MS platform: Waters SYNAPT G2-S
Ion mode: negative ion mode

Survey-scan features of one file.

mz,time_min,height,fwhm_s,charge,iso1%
315.882,0.41,1.7e3,6,-,-
186.938,0.41,1.6e3,8,-,-
128.957,0.41,1.5e3,9,-,-
188.967,0.43,4.4e3,13,-,-
184.011,0.43,3.1e3,4,-,-
160.032,0.43,2.5e3,6,-,-
156.049,0.43,2.4e3,6,-,-
145.961,0.43,2.2e3,4,-,-
142.032,0.43,2.1e3,6,-,-
274.859,0.43,2.1e3,6,-,-
103.025,0.43,1.7e3,6,-,-
207.046,0.43,1.7e3,5,-,-
176.062,0.43,1.6e3,7,-,-
129.943,0.43,1.4e3,6,-,-
335.223,0.43,1.3e3,9,-,-
130.048,0.45,1.0e4,7,-,-
132.027,0.45,4.0e3,6,-,-
91.037,0.45,2.9e3,6,-,-
171.048,0.45,2.7e3,8,-,-
333.857,0.45,2.6e3,5,-,-
186.047,0.45,2.5e3,6,-,-
123.027,0.45,2.3e3,6,-,-
361.849,0.45,2.3e3,4,-,-
217.943,0.45,2.2e3,5,-,-
137.042,0.45,2.1e3,4,-,-
124.058,0.45,2.1e3,4,-,-
139.950,0.45,2.1e3,5,-,-
171.916,0.45,1.9e3,4,-,-
160.069,0.45,1.9e3,6,-,-
185.063,0.45,1.8e3,6,-,-
229.942,0.45,1.6e3,4,-,-
107.949,0.45,1.6e3,5,-,-
160.923,0.47,9.0e3,4,-,-
134.042,0.47,8.8e3,7,-,-
150.969,0.47,4.1e3,8,-,-
149.053,0.47,3.6e3,5,-,-
217.992,0.47,3.2e3,7,-,-
150.037,0.47,3.0e3,6,-,-
200.062,0.47,2.9e3,4,-,-
212.964,0.47,2.8e3,4,-,-
162.037,0.47,2.6e3,4,-,-
156.063,0.47,2.4e3,6,-,-
189.083,0.47,2.3e3,4,-,-
162.073,0.47,2.2e3,4,-,-
147.026,0.47,2.1e3,4,-,-
166.068,0.47,2.0e3,4,-,-
83.032,0.47,1.9e3,4,-,-
185.918,0.47,1.9e3,4,-,-
301.868,0.47,1.9e3,5,-,-
157.960,0.48,1.5e3,6,-,-
188.900,0.54,3.9e3,14,-,-
398.685,0.54,2.0e3,14,-,-
240.828,0.54,1.7e3,10,-,-
156.867,0.55,1.9e3,13,-,-
167.885,0.55,1.7e3,5,-,-
239.889,0.55,1.5e3,6,-,-
320.748,0.57,3.0e3,19,-,-
474.105,0.57,2.5e3,23,-,-
335.740,0.57,2.1e3,19,-,-
361.720,0.57,2.0e3,16,-,-
178.826,0.57,1.9e3,12,-,-
347.725,0.57,1.9e3,17,-,-
195.986,0.57,1.8e3,6,-,-
181.976,0.57,1.8e3,5,-,-
182.994,0.57,1.7e3,7,-,-
207.993,0.57,1.7e3,12,-,-
130.985,0.57,1.6e3,6,-,-
218.849,0.59,2.8e3,20,-,-
328.762,0.59,2.4e3,21,-,-
375.731,0.59,2.3e3,15,-,-
206.849,0.59,2.1e3,15,-,-
303.753,0.59,2.0e3,15,-,-
359.743,0.59,1.9e3,15,-,-
299.152,0.59,1.8e3,19,-,-
111.893,0.59,1.8e3,20,-,-
396.690,0.59,1.8e3,15,-,-
145.909,0.59,1.7e3,12,-,-
133.904,0.59,1.7e3,5,-,-
100.905,0.59,1.6e3,7,-,-
196.900,0.60,2.2e3,8,-,-
143.931,0.60,2.0e3,23,-,-
215.887,0.60,1.9e3,14,-,-
259.769,0.60,1.9e3,6,-,-
318.734,0.60,1.8e3,16,-,-
145.978,0.60,1.7e3,6,-,-
252.815,0.60,1.6e3,13,-,-
137.897,0.60,1.5e3,6,-,-
274.914,0.62,3.1e3,24,-,-
253.901,0.62,2.7e3,20,-,-
327.063,0.62,2.6e3,23,-,-
258.904,0.62,2.1e3,22,-,-
188.871,0.62,1.6e3,7,-,-
153.911,0.62,1.6e3,10,-,-
185.023,0.62,1.5e3,8,-,-
201.926,0.64,2.6e3,20,-,-
156.906,0.64,2.4e3,20,-,-
146.915,0.64,2.3e3,19,-,-
232.896,0.64,2.0e3,9,-,-
172.885,0.64,2.0e3,21,-,-
110.952,0.64,2.0e3,16,-,-
234.899,0.64,1.9e3,14,-,-
318.755,0.64,1.9e3,18,-,-
159.919,0.64,1.7e3,12,-,-
211.880,0.64,1.5e3,8,-,-
251.908,0.67,2.2e3,20,-,-
295.859,0.67,2.1e3,8,-,-
200.894,0.67,1.9e3,15,-,-
215.900,0.67,1.9e3,12,-,-
289.895,0.67,1.9e3,9,-,-
250.821,0.67,1.9e3,13,-,-
290.880,0.67,1.9e3,13,-,-
210.896,0.67,1.7e3,15,-,-
340.712,0.69,3.3e3,19,-,-
130.926,0.69,2.8e3,24,-,-
194.841,0.69,2.8e3,19,-,-
276.911,0.69,2.6e3,14,-,-
150.868,0.69,2.6e3,24,-,-
141.916,0.69,2.3e3,21,-,-
111.916,0.69,2.1e3,21,-,-
214.997,0.69,2.1e3,12,-,-
144.899,0.69,2.0e3,11,-,-
99.897,0.69,1.8e3,20,-,-
92.968,0.69,1.7e3,12,-,-
171.928,0.69,1.7e3,18,-,-
157.881,0.69,1.7e3,16,-,-
331.759,0.71,2.7e3,22,-,-
289.766,0.71,2.4e3,24,-,-
228.927,0.71,1.8e3,15,-,-
140.885,0.71,1.7e3,9,-,-
193.921,0.72,2.2e3,19,-,-
334.742,0.72,2.2e3,15,-,-
338.737,0.72,2.1e3,16,-,-
173.922,0.72,2.0e3,19,-,-
327.730,0.72,1.8e3,13,-,-
217.893,0.74,2.7e3,14,-,-
278.885,0.74,1.7e3,6,-,-
181.918,0.74,1.6e3,9,-,-
308.753,0.76,2.7e3,23,-,-
217.902,0.76,2.3e3,10,-,-
374.748,0.76,2.2e3,19,-,-
108.957,0.78,1.9e3,23,-,-
250.901,0.78,1.5e3,8,-,-
226.912,0.83,1.8e3,16,-,-
266.889,0.83,1.8e3,10,-,-
283.860,0.83,1.5e3,18,-,-
174.022,0.86,2.0e3,18,-,-
197.883,0.86,1.7e3,23,-,-
238.987,0.90,2.6e3,7,-,-
374.710,0.90,2.1e3,21,-,-
